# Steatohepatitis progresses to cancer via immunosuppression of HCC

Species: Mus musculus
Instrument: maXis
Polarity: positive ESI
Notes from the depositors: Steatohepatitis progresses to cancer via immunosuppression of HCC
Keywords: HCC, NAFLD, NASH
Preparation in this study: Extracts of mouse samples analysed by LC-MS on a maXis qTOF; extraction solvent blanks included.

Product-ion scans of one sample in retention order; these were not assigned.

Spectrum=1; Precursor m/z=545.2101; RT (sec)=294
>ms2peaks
177.0847 (12)
355.2582 (20)
356.2696 (17)
373.2702 (12)
394.2076 (12)
409.1818 (20)
411.2158 (29)
429.2337 (19)
429.3002 (100)
430.2998 (31)
447.2361 (15)
448.2343 (12)
461.1907 (12)
491.1717 (19)
498.4113 (11)
507.4968 (13)
527.1876 (27)
545.2024 (61)
//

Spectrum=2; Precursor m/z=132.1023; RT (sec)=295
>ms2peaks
86.0981 (100)
87.1028 (16)
113.9644 (11)
132.1036 (66)
//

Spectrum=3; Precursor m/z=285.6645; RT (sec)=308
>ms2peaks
123.1148 (13)
138.1014 (8)
206.1161 (21)
215.1202 (32)
224.1258 (100)
233.1313 (42)
242.1348 (79)
251.1406 (66)
254.1421 (9)
260.1473 (57)
261.1475 (9)
263.1481 (14)
269.1290 (9)
272.1546 (61)
274.1670 (11)
277.1122 (10)
283.1207 (10)
283.1560 (12)
//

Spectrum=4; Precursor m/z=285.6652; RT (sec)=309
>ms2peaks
178.0988 (10)
184.0958 (10)
191.1036 (9)
206.1165 (18)
209.1181 (10)
215.1210 (25)
224.1232 (100)
233.1302 (51)
236.1341 (11)
242.1349 (25)
245.1460 (15)
251.1422 (35)
254.1445 (13)
260.1454 (56)
261.1519 (14)
263.1496 (23)
272.1564 (28)
274.1567 (18)
//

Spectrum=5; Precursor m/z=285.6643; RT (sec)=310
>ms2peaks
109.1009 (9)
144.0598 (10)
164.0718 (9)
191.1041 (9)
196.1122 (11)
197.1105 (11)
206.1168 (26)
215.1181 (58)
224.1240 (100)
233.1301 (39)
234.1265 (10)
242.1345 (39)
251.1409 (52)
254.1479 (11)
260.1472 (95)
263.1509 (19)
272.1531 (38)
274.1607 (30)
//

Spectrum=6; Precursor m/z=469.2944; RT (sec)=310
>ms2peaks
355.2610 (89)
373.2757 (38)
392.2479 (18)
401.2550 (27)
401.7584 (18)
410.2580 (55)
410.7620 (34)
411.2226 (25)
419.2628 (64)
419.7667 (22)
428.2673 (28)
429.2357 (40)
437.2787 (17)
447.2397 (100)
448.2439 (28)
457.7854 (37)
458.2918 (26)
465.2534 (78)
//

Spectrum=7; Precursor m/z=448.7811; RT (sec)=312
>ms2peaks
159.1154 (25)
355.2612 (100)
373.2715 (48)
393.7409 (14)
401.2537 (34)
403.2532 (14)
410.2530 (58)
410.7560 (17)
411.2176 (15)
419.7638 (17)
428.2679 (17)
429.2310 (58)
430.2269 (12)
430.2871 (14)
431.2504 (15)
437.2725 (38)
437.7769 (16)
447.2387 (84)
//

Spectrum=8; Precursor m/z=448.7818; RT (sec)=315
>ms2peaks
159.1148 (25)
353.2461 (51)
354.2549 (20)
355.2660 (100)
356.2644 (18)
373.2711 (30)
389.2694 (27)
391.2820 (29)
409.2502 (27)
410.2547 (20)
427.2177 (22)
427.2598 (26)
427.7644 (31)
428.2726 (20)
429.2322 (38)
437.2721 (30)
445.2293 (64)
447.2392 (58)
//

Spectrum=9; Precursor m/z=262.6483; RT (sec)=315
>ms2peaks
125.0499 (7)
173.1331 (5)
182.0935 (8)
191.1019 (12)
195.1018 (7)
201.1309 (5)
205.1030 (6)
211.1497 (5)
214.1109 (7)
223.1152 (23)
223.2199 (5)
224.1217 (8)
225.1857 (5)
232.1239 (25)
233.1288 (7)
241.1282 (100)
250.1280 (45)
259.1385 (7)
//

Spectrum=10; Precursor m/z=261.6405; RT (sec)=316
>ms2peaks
89.0533 (3)
159.1158 (4)
164.0908 (4)
173.0914 (3)
176.0854 (5)
184.0930 (4)
205.1114 (4)
214.1105 (15)
215.1162 (4)
223.1177 (27)
223.8324 (3)
224.1147 (3)
232.1222 (29)
234.8839 (4)
241.1273 (100)
250.1342 (66)
250.2894 (4)
259.1334 (10)
//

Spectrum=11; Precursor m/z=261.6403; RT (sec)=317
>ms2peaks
97.1038 (6)
173.0314 (8)
175.0851 (7)
182.0962 (7)
189.0856 (6)
193.0874 (6)
205.1073 (7)
205.1494 (10)
214.1111 (17)
215.1003 (8)
217.0749 (8)
223.1164 (53)
232.1231 (66)
241.1272 (100)
242.7907 (6)
243.8705 (6)
245.2307 (7)
250.1329 (43)
//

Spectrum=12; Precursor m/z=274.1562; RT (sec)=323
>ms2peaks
113.9640 (34)
121.0998 (25)
161.1306 (33)
171.0756 (30)
182.0953 (26)
196.1433 (49)
205.0928 (24)
215.1180 (77)
222.2155 (23)
223.1111 (47)
224.1235 (99)
224.1914 (30)
225.1357 (50)
233.1297 (77)
236.1348 (42)
255.1593 (29)
263.1540 (100)
272.1564 (97)
//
